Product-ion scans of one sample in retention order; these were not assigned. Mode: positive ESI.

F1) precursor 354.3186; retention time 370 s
354.3177(100),
331.2932(92),
349.3229(49),
300.0660(48),
340.2574(48),
202.0760(47),
331.2460(43),
233.0065(42),
227.1718(39),
239.0902(39),
266.9078(36),
277.0639(35),
296.2696(34),
329.2086(34),
96.9219(33),
247.0489(33),
331.3195(33),
293.1708(32),
297.1667(32),
127.0868(30),
131.9437(30),
311.0812(29),
243.1060(27),
233.1066(26),
315.1792(26),
332.3033(25),
197.0103(22),
332.7710(21)

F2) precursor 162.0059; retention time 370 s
162.0047(100),
145.1196(52),
115.9618(49),
143.9892(43),
148.0535(42)

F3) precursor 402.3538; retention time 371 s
402.3555(100),
283.2638(68),
284.2561(30),
341.0536(28),
393.3526(27),
349.6833(25),
275.0525(24),
365.2120(22),
380.3061(21),
339.2168(21),
115.9939(20),
295.2234(20),
344.2144(19),
297.3038(18),
336.9360(18),
378.9698(18),
400.3087(18),
359.9430(17),
276.9581(17),
330.8048(16),
342.9506(16),
363.1862(15),
387.2066(15),
305.2014(15),
340.2318(14),
149.1366(12),
261.1679(12),
267.1222(12)

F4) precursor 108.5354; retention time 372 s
96.0128(100),
95.0270(94),
97.0237(94),
98.0150(78),
100.1301(52)

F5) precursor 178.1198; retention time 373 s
178.1193(100),
109.1006(62),
115.9831(57),
119.0443(53),
147.0488(32),
125.9798(19),
119.0973(11)

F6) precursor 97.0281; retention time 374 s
88.9872(100)

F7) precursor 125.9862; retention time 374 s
84.9596(100),
109.0612(27)

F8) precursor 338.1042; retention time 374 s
338.1067(100),
239.0931(83),
161.1025(81),
255.1566(81),
309.2080(79),
253.9198(74),
304.1671(65),
271.0317(64),
281.1253(64),
299.1677(62),
168.0334(58),
179.0305(57),
327.0263(56),
238.0185(54),
265.9958(54),
305.9761(54),
161.9944(52),
222.0445(52),
320.2779(52),
91.9899(49),
167.0736(48),
201.1331(48),
256.9698(45),
278.2728(42),
254.9344(35),
252.9166(29)

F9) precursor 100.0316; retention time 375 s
88.0221(100),
88.5209(50),
94.5296(46),
97.0295(40),
98.0150(39)

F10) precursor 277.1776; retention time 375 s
84.9572(100),
194.9369(83),
191.9977(77),
128.0274(76),
215.0621(74),
134.9703(71),
107.0732(70),
159.1129(70),
109.0985(69),
221.1183(69),
194.9827(65),
235.1749(65),
251.0831(62),
155.0767(61),
247.0799(58),
277.1814(56),
192.0914(46),
253.0019(46),
149.0176(35),
218.9186(32),
209.8698(27),
192.1989(22),
145.0190(19)

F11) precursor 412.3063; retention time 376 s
283.2692(100),
119.0864(57),
373.6787(52),
162.0046(48),
312.3549(41),
272.8872(41),
180.0319(40),
309.1625(40),
366.1963(40),
364.4485(39),
288.9213(38),
410.2022(37),
125.0911(36),
291.1014(36),
140.0636(32),
168.0334(32),
375.2367(32),
303.1798(30),
280.9786(29),
297.2556(27),
331.2168(27),
233.0336(26),
312.1442(25),
347.2080(25),
352.2154(25),
285.1727(24),
312.9666(24),
313.2726(22)

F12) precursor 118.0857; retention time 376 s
118.0866(100),
91.0600(12)

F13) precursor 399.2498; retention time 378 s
299.1581(100),
399.2460(94),
199.0723(52),
101.0958(28),
170.8386(14),
90.9785(13),
330.9786(13),
351.0976(13),
200.0689(12),
364.0090(12),
379.1714(12),
271.1892(11),
297.2937(11),
160.0247(11),
333.2355(11),
365.7975(11),
363.0690(10),
167.1073(10),
355.2069(10),
281.1790(10),
379.3185(10),
360.1771(9),
298.0997(9),
333.0070(9),
339.2281(9),
359.2308(9),
365.9800(9),
298.8553(8)

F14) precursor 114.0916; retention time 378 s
114.0908(100),
86.0952(24)

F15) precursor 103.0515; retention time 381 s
88.0212(100),
88.0428(43),
87.8713(35),
91.0259(35),
79.0184(34),
100.0327(33),
84.9536(28),
103.0524(21),
100.9773(14)

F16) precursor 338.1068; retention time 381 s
255.1061(100),
338.1026(94),
177.9656(91),
201.0571(88),
157.0336(87),
234.9198(84),
319.2331(81),
253.9453(64),
279.1857(64),
304.9202(55),
297.0948(49),
316.9251(46),
311.1794(44),
332.8798(38),
275.0294(22),
81.8710(9)

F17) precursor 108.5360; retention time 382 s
97.0272(100),
97.9875(99),
87.0069(95),
99.0114(89),
107.0219(89),
96.0140(87),
88.0241(75),
98.0203(68)

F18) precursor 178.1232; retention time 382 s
178.1239(100),
137.9170(37),
165.9912(30),
119.0496(22),
84.9554(21),
120.1279(18)

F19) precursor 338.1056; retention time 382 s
311.1864(100),
316.9888(90),
226.0138(82),
106.0780(76),
336.1229(74),
332.9270(73),
273.1897(69),
297.2250(69),
313.2065(67),
216.1248(59),
318.1188(59),
221.1303(58),
273.8505(56),
293.2458(55),
215.0303(53),
259.0616(53),
296.9406(53),
116.0025(51),
239.0841(44),
188.0165(38),
335.8387(38),
268.9089(37),
299.1852(37),
338.1046(33),
231.1441(22),
151.1193(13),
279.2355(8)

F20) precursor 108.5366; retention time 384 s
98.5136(100),
88.5229(49),
88.0261(45),
97.5159(36)

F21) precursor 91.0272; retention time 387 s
88.0230(100),
79.0186(64),
88.0108(50)

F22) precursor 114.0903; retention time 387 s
114.0908(100),
99.9233(10)

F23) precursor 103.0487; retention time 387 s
88.0221(100),
97.0432(52),
91.0267(46),
79.0165(43),
80.0234(42),
100.0351(41),
84.9608(40),
97.0234(40),
103.0474(38),
91.0011(35),
99.8915(4)

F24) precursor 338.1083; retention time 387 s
302.1940(100),
297.0772(81),
332.2341(75),
180.1466(74),
289.1340(74),
275.0456(72),
338.1113(70),
218.1868(67),
278.0605(65),
211.0203(63),
214.9804(60),
317.9447(60),
320.2957(59),
274.0574(58),
283.1385(58),
314.2232(58),
315.0800(54),
109.0964(53),
301.0340(53),
99.0410(52),
332.1689(48),
336.2682(48),
286.1705(47),
123.1091(44),
270.9040(42),
273.1071(37),
194.8619(35),
215.9842(27)

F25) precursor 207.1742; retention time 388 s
151.1097(100),
144.0033(54),
125.9789(50),
125.9998(46),
159.0728(43),
152.1153(41),
149.0600(36),
151.0727(32),
146.9934(31),
190.9716(30),
137.0987(28),
171.1502(27),
162.0070(26),
190.0963(25),
151.9340(23)

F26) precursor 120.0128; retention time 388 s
97.0263(100),
88.0222(40),
97.9854(23)

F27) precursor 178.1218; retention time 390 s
178.1200(100),
167.0636(35),
136.0720(32),
158.9777(31),
119.0461(24),
121.0447(20)

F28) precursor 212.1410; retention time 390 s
212.1407(100),
105.0344(21),
107.0837(21),
210.1091(20),
192.2349(19),
169.0841(18),
177.0096(17),
99.0471(16),
159.0028(15),
162.0098(15),
120.0800(14),
97.9934(14),
196.9211(14),
195.0954(11)

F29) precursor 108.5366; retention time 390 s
98.5114(100),
96.0102(61),
97.5152(38),
100.2018(31),
99.1025(25)

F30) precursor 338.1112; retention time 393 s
234.9437(100),
338.1116(99),
326.7250(93),
176.9674(89),
220.9030(89),
275.1089(81),
233.1858(80),
260.1187(69),
262.7061(69),
325.6910(69),
332.2023(69),
313.2029(67),
336.0576(66),
272.9896(61),
279.9339(54),
196.0630(49),
259.1322(41),
200.0467(40),
237.0325(40),
336.1998(39),
329.6564(37),
318.2007(36),
312.8547(30),
97.0982(20),
278.0147(19)

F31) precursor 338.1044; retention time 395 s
105.0304(100),
296.9512(98),
319.2707(97),
295.1897(78),
319.1944(77),
261.0430(73),
326.9155(73),
336.1779(72),
177.0098(70),
125.0402(68),
242.9203(67),
232.1549(65),
332.2241(65),
213.0616(62),
201.2096(57),
275.1617(53),
336.2035(50),
141.0939(48)

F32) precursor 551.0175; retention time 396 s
531.5145(100),
509.9861(70),
355.0532(61),
507.5827(61),
339.1730(60),
316.9004(59),
407.0628(59),
451.4819(59),
527.9860(59),
533.4916(59),
331.0363(57),
540.5212(54),
531.4824(52),
435.1714(51),
536.9915(51),
337.0960(48),
510.1298(48),
413.8828(47),
525.9835(46),
382.1149(44),
388.2675(44),
442.5215(44),
443.9863(43),
450.8274(43),
321.0650(42),
509.1515(42),
213.0352(40),
377.0375(37)

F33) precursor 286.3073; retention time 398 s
102.0910(100),
166.0551(91),
228.1255(89),
215.0680(80),
255.1217(80),
88.9984(78),
236.0842(78),
244.9379(74),
149.0055(72),
263.0797(71),
202.0702(63),
246.2370(60),
265.0079(58),
201.9430(49),
162.9573(34)

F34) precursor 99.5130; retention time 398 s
88.0241(100),
97.0256(93),
89.0134(91),
79.5121(80)

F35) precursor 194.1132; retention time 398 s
194.1141(100),
173.0854(48),
184.0686(47),
159.0277(43),
120.0842(42),
178.9294(42),
97.9894(40),
136.0670(40),
159.0041(38),
98.9896(33),
171.9496(33),
190.0005(31),
107.0506(30),
151.9365(30),
163.1046(26),
164.0274(26),
133.9653(18),
188.9634(18),
164.0758(11)

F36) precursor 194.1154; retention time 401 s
194.1160(100),
136.0811(58),
154.0486(53),
183.0855(48),
153.0559(44),
167.0659(39),
177.0544(36),
189.0290(35),
170.9423(32),
175.0367(31),
177.0729(11)

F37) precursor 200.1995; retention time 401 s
200.1992(100),
142.1297(20),
169.8446(20),
128.0386(19),
155.9765(17),
177.9575(15),
178.9427(14),
142.9200(13)

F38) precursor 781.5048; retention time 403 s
166.0806(100),
468.8575(79),
471.2668(77),
559.2544(72),
693.9716(72),
97.1000(70),
184.0685(70),
500.8862(69),
528.9137(69),
554.9753(69),
778.6070(68),
571.1639(64),
644.8010(63),
143.0935(62),
250.1169(62),
500.7750(56),
540.8024(56),
651.7858(56),
514.8857(54),
115.0707(52),
677.9619(52),
421.9814(49),
440.1404(48),
492.9586(48),
438.8943(47),
507.7924(46),
575.0090(46),
474.8901(43)

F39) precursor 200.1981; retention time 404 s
200.1971(100),
182.9536(24),
97.9952(22),
176.9617(20),
182.1801(19),
79.9185(17),
177.9680(15),
177.1231(14),
144.9830(12),
79.9309(8)

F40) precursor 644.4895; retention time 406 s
644.4804(100),
177.1073(57),
234.9097(57),
322.8588(56),
133.0853(55),
355.2776(53),
526.0513(53),
497.3690(52),
213.2149(51),
297.0603(51),
550.1998(50),
270.9008(48),
365.1509(48),
529.9889(47),
227.0219(45),
311.2633(44),
503.1000(44),
468.9267(41),
585.2459(41),
279.1423(40),
444.1827(40),
406.1660(39),
563.8240(39),
317.0664(38),
629.4525(38),
306.8182(37),
440.9166(37),
227.9274(37)

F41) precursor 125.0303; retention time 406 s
124.0860(100),
125.0806(33),
125.0978(17)

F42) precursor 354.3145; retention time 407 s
354.3177(100),
331.2964(76),
313.2898(75),
333.3106(61),
95.0174(46),
212.1426(42),
349.3207(40),
332.3057(39),
187.1562(36),
289.2563(35),
222.0537(32),
135.0837(32),
176.9700(31),
250.2086(30),
268.1240(30),
336.3308(30),
314.2061(30),
278.9899(28),
324.3253(28),
121.0666(27),
203.0182(27),
296.1945(27),
90.9747(26),
96.0881(26),
99.0589(25),
313.3223(24),
159.1131(24),
248.8112(24)

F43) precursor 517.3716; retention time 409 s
517.3720(100),
514.4338(24),
133.0834(21),
491.5439(20),
205.0115(19),
278.9535(19),
466.1937(19),
498.4878(19),
140.0686(18),
393.9801(18),
140.9947(18),
507.5069(18),
418.0550(16),
337.0860(16),
398.7570(16),
515.2524(16),
317.0917(15),
403.0877(15),
424.0267(15),
456.2169(15),
263.0928(15),
264.9307(14),
296.2220(14),
515.2885(14),
305.2260(13),
363.9408(13),
513.5977(13),
495.1513(12)

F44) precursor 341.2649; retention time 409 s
341.2608(100),
141.0207(49),
303.0696(27),
264.1030(26),
221.1512(25),
240.2322(24),
105.0365(23),
283.1593(21),
119.0866(21),
279.0897(20),
264.2258(19),
163.0693(17),
331.3043(17),
262.0395(17),
263.0251(17),
240.2106(17),
298.9413(16),
173.9577(12),
267.9777(12),
194.9400(12),
325.2570(12),
209.8730(11),
298.2474(9),
302.1498(9),
338.3208(8),
268.0818(7),
319.7984(7),
283.2463(6)

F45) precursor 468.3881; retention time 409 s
451.3494(100),
452.3697(71),
364.3164(59),
295.2408(54),
468.3951(52),
451.3851(47),
194.9428(46),
401.7558(46),
239.1458(44),
396.3036(43),
382.0530(41),
408.6624(39),
99.1203(37),
301.2796(37),
359.2309(37),
151.0974(36),
215.0305(36),
196.9770(36),
403.0677(36),
323.9068(35),
309.9290(32),
337.3452(32),
435.0681(32),
450.9417(31),
280.7826(30),
283.1827(30),
303.1873(28),
319.0594(28)

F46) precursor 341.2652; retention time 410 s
341.2683(100),
200.0326(16),
238.9521(15),
165.0859(15),
334.0017(14),
282.3102(13),
163.0796(12),
283.2697(11),
281.2524(11),
240.2291(11),
262.9735(11),
265.9022(10),
239.0935(10),
330.0210(9),
301.1795(9),
275.0758(8),
105.0324(7),
206.9286(7),
274.9209(6),
321.2682(5),
249.8440(4),
305.2538(4),
330.1076(3),
147.0491(3),
301.0002(3)

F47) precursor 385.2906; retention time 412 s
385.2960(100),
216.9966(53),
383.2271(48),
306.2338(46),
227.1030(42),
355.2817(42),
324.3236(41),
205.0085(39),
324.3611(39),
326.2614(39),
359.3437(39),
243.1091(38),
267.0508(35),
105.0283(35),
268.0458(32),
165.9272(30),
200.1506(30),
325.0954(24),
277.0905(23),
288.1686(21),
140.0685(21),
319.1586(19),
308.9672(15),
333.0540(12),
381.0548(8),
367.7466(4)

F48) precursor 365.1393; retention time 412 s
166.0578(100),
80.9544(80),
210.0716(78),
201.0121(74),
363.2110(68),
195.1148(64),
339.2279(63),
154.9308(62),
97.9914(60),
342.7482(56),
334.0560(53),
194.0112(50),
223.1391(48),
289.2630(48),
193.1262(47),
298.2953(46),
341.2447(46),
347.2973(44),
281.9862(43),
289.0669(41),
325.0990(39),
323.9388(34),
279.1625(33),
363.3037(33),
156.9490(31),
324.9413(23),
307.1529(16),
113.1047(7)

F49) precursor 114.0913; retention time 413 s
114.0901(100),
102.5052(21),
87.8489(7)

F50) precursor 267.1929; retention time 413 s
221.1403(100),
97.1001(59),
212.1503(55),
101.9786(51),
195.1342(50),
149.0954(49),
185.1248(49),
95.0891(43),
123.1137(42),
205.0085(39),
267.1896(31),
214.8758(30)

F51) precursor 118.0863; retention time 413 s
118.0848(100),
111.3044(13)

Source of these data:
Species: Homo sapiens
Instrument: maXis
Extract: ethanol-water (1:1)
Material: skin swab, pinky finger
Method: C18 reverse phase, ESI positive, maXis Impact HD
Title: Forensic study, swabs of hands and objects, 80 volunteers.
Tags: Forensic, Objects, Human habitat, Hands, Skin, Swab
